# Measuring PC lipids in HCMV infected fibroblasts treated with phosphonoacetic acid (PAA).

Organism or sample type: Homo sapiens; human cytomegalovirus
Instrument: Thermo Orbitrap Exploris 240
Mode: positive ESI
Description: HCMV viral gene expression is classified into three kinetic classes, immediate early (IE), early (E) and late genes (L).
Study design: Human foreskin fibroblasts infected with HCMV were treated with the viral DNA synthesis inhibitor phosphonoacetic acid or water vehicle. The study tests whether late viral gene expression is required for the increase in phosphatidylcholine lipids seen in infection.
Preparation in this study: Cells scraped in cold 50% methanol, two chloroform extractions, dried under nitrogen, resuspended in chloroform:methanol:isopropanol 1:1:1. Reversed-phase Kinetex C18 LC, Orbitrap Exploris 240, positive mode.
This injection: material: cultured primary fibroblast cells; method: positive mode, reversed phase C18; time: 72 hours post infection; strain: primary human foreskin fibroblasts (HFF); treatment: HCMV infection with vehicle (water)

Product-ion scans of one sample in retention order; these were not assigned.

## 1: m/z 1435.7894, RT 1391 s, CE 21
202.0777:999 316.0497:217 996.0892:209 397.4891:199 549.2855:198 544.3328:197 207.9978:190 303.3405:175

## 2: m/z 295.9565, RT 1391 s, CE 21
207.1856:999 202.0777:472 125.1073:466 90.9767:259 203.0829:112 295.9576:96 60.9875:95

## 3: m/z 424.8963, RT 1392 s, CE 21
202.0779:999 158.9644:446 70.0230:162 252.8608:143 343.3096:142

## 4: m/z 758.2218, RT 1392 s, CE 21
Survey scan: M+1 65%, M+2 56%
758.2214:999 299.0613:294 359.0294:180 415.0366:171 429.0884:149 281.0511:138 355.0709:129 503.1064:114 221.0844:71 167.0554:71 239.0950:67 341.0168:61 225.0429:50 149.0448:43 295.1044:33 344.9761:31 160.0457:30 91.0573:29 122.9292:25 178.1256:24

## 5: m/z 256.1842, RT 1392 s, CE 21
256.1841:999 194.0094:105 196.0922:12 107.9493:11

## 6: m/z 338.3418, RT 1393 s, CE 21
338.3419:999 203.0857:830 59.0201:121 212.2106:121 59.0266:117

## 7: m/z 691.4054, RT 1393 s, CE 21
278.1142:999 220.0742:982 567.3399:971 283.2614:965 104.1033:930 524.7345:924 140.9236:866

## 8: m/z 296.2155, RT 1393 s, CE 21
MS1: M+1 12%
296.2155:999 207.1856:395 90.9765:190 125.1073:156 249.7890:52 50.0291:44 65.9059:42 118.9917:42 245.2109:42

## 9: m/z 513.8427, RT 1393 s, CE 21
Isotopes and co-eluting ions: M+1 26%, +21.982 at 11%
472.4510:999 452.4550:925 347.7098:924 268.1451:871

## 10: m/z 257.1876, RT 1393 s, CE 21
257.1878:999 155.3220:97 134.4896:93 206.5490:90 64.3164:88 249.5358:87 87.3876:87 70.1384:85 134.4420:84 110.3671:81 207.5436:80 88.3748:79 89.5293:78 182.3566:77

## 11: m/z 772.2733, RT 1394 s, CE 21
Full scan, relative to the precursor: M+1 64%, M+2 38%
203.0856:999 772.2721:171 170.0552:154 638.0099:153 627.0814:144 753.2269:131 315.3039:126

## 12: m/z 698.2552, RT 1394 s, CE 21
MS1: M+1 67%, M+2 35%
698.2546:999 221.0844:589 295.1028:555 239.0952:470 299.0618:432 369.1210:313 225.0428:282 426.1609:278 522.5912:230 148.9838:229 83.9162:227 246.1067:221 180.8460:217 276.1683:217 87.9173:214

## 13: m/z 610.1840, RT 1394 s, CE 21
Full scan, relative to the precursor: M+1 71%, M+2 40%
610.1835:999 355.0699:780 299.0604:109 239.0955:104 281.0509:95 221.0838:94 107.8949:75 564.5042:74 280.8275:70 71.9654:62

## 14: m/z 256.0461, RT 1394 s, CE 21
256.0458:999 194.0093:672 111.1397:57 213.8585:55 96.8809:54

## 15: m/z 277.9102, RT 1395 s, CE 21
203.0853:999 90.9766:369 109.0828:184 56.0678:169

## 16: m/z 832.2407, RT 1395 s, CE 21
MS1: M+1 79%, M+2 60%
832.2407:999 355.0700:628 299.0621:223 281.0511:104 415.0371:94 221.0842:72 335.1635:72 239.0945:71 359.0289:69 679.3121:59 373.0805:54 297.0034:54 88.8677:52 523.6682:52 469.2352:52

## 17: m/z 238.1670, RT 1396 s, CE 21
238.1668:999 132.0891:251 131.0857:222 223.1435:72 185.1731:67 180.8942:66 151.1396:64 215.1334:63 189.1165:61 233.9235:60

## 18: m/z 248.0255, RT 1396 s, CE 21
248.0255:999 174.9729:187 125.9025:102 164.1767:96 203.0700:93 53.0064:88

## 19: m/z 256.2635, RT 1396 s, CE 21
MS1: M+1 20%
256.2634:999 194.0093:99 171.8233:13 100.1335:11 104.9395:11 108.0492:11 202.0683:9

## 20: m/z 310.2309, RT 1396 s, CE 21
310.2318:999 207.1855:485 125.1072:333 75.8806:210 164.9943:167 97.0965:166 64.0723:153

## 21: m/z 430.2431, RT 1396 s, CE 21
158.9642:999 360.0292:547 202.0900:529 164.9206:417

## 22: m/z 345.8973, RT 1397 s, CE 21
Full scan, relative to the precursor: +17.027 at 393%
83.8640:999 125.7862:901 212.0326:876 51.4487:856 99.0342:820 159.8967:797

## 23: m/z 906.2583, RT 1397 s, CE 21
906.2562:999 355.0701:349 429.0887:256 359.0290:184 531.7115:149 759.9094:136 306.9151:136 525.4190:135 901.2499:131 384.9983:125 478.5499:125 429.3904:124 363.8483:123 245.8648:121 109.8780:111

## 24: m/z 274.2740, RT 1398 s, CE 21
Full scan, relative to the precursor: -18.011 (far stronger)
274.2742:999 101.1266:128 224.8629:116

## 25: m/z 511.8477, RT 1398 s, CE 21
210.1134:999 326.7666:915 251.0812:899 158.0338:889 254.8523:810 454.7686:792

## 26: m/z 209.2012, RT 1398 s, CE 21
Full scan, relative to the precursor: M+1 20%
209.2012:999 203.0855:102 149.0234:17 76.8810:16 72.0783:14 206.2022:14 60.9968:14 196.0465:13

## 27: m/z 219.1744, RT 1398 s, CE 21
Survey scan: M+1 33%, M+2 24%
219.1742:999 202.0897:107 103.0393:63 211.9582:52 67.0024:50 66.9070:50

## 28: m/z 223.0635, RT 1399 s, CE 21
223.0632:999 108.1065:248 165.0902:209

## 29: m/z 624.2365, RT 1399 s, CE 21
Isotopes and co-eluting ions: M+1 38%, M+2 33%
203.0857:999 624.2354:853 221.0851:366 225.0442:284 239.0961:251

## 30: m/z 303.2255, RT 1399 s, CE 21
102.1278:999 222.9078:413 83.9931:352 198.9542:340 88.1121:339
